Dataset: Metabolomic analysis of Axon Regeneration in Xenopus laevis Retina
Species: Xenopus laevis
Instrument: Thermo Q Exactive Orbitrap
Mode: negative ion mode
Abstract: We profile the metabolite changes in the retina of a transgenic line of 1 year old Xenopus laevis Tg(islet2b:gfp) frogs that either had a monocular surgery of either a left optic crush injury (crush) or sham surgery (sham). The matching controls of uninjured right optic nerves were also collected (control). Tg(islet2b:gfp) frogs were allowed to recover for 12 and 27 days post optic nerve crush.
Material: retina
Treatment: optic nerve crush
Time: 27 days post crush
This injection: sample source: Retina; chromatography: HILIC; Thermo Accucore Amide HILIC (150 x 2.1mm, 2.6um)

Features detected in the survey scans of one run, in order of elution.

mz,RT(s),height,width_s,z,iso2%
126.880,118,1.2e4,4,-,-
179.902,118,1.1e4,8,-,-
173.084,118,1.0e4,9,-,-
143.864,118,8.9e3,9,-,-
197.802,118,8.9e3,6,-,-
186.897,118,8.5e3,4,-,-
234.761,118,8.3e3,5,-,-
258.916,118,8.2e3,10,-,-
249.099,118,8.0e3,18,-,-
309.958,118,7.4e3,10,-,-
169.873,118,7.3e3,7,-,-
248.887,118,7.1e3,17,-,-
195.806,118,6.5e3,6,-,-
159.844,118,6.0e3,6,-,-
163.846,118,5.3e3,5,-,-
326.830,118,5.2e3,8,-,-
172.091,118,5.1e3,14,-,-
265.851,118,5.1e3,7,-,-
210.884,118,4.8e3,26,-,-
177.844,118,4.5e3,4,-,-
128.877,118,4.5e3,10,-,-
316.801,118,4.1e3,7,-,-
179.841,118,3.7e3,13,-,-
240.855,118,3.4e3,10,-,-
256.822,118,3.2e3,12,-,-
116.927,118,3.0e3,7,-,-
183.848,118,2.9e3,16,-,-
253.827,118,2.9e3,9,-,-
250.884,118,2.8e3,4,-,-
236.759,118,2.7e3,36,-,-
288.739,118,2.5e3,10,-,-
325.833,118,2.5e3,19,-,-
110.933,118,2.5e3,9,-,-
135.912,118,2.4e3,18,-,-
267.953,118,2.4e3,15,-,-
288.088,118,2.3e3,6,-,-
210.867,118,2.3e3,9,-,-
211.830,118,2.3e3,17,-,-
181.837,118,2.1e3,13,-,-
231.071,118,2.0e3,23,-,-
308.964,118,2.0e3,8,-,-
133.991,118,1.9e3,20,-,-
318.798,118,1.8e3,12,-,-
227.894,118,1.8e3,13,-,-
297.827,118,1.8e3,9,-,-
306.773,118,1.7e3,9,-,-
275.906,118,1.7e3,8,-,-
237.090,118,1.6e3,14,-,-
187.005,118,1.6e3,10,-,-
284.744,118,1.5e3,14,-,-
131.035,118,1.5e3,15,-,-
194.988,119,1.4e4,19,-,-
87.713,119,2.2e3,40,-,-
224.077,119,1.6e3,7,-,-
102.956,120,1.0e4,5,-,-
82.971,121,4.0e4,10,-,-
186.001,121,3.3e4,12,-,-
180.972,121,3.3e4,4,-,-
180.899,121,3.1e4,6,-,-
123.901,121,2.9e4,14,-,-
164.004,121,2.6e4,23,-,-
128.959,121,2.1e4,9,-,-
305.963,121,1.9e4,10,-,-
142.896,121,1.9e4,17,-,-
307.961,121,1.8e4,10,-,-
138.005,121,1.4e4,17,-,-
312.731,121,1.2e4,16,-,-
265.750,121,1.2e4,5,-,-
135.004,121,1.1e4,6,-,-
231.931,121,9.7e3,16,-,-
224.803,121,9.5e3,13,-,-
179.902,121,8.3e3,7,-,-
144.894,121,7.2e3,18,-,-
197.812,121,6.6e3,15,-,-
118.013,121,6.2e3,7,-,-
238.858,121,6.2e3,8,-,-
190.004,121,5.8e3,19,-,-
231.810,121,5.2e3,8,-,-
229.791,121,5.1e3,17,-,-
98.906,121,5.0e3,10,-,-
171.870,121,4.3e3,23,-,-
238.932,121,3.5e3,15,-,-
100.904,121,2.6e3,26,-,-
139.896,121,2.5e3,42,-,-
247.890,121,2.1e3,10,-,-
349.913,121,2.0e3,7,-,-
308.770,121,1.7e3,14,-,-
239.760,122,2.6e4,18,-,-
222.811,122,4.8e3,12,-,-
104.953,122,3.7e3,13,-,-
224.763,122,2.6e3,16,-,-
181.860,122,2.5e3,23,-,-
194.855,122,2.2e3,27,-,-
87.714,122,1.6e3,19,-,-
162.982,123,3.3e4,38,-,-
196.811,123,1.6e4,7,-,-
169.833,123,7.2e3,38,-,-
329.131,123,1.8e3,22,-,-
194.988,124,1.4e4,20,-,-
201.821,124,4.3e3,12,-,-
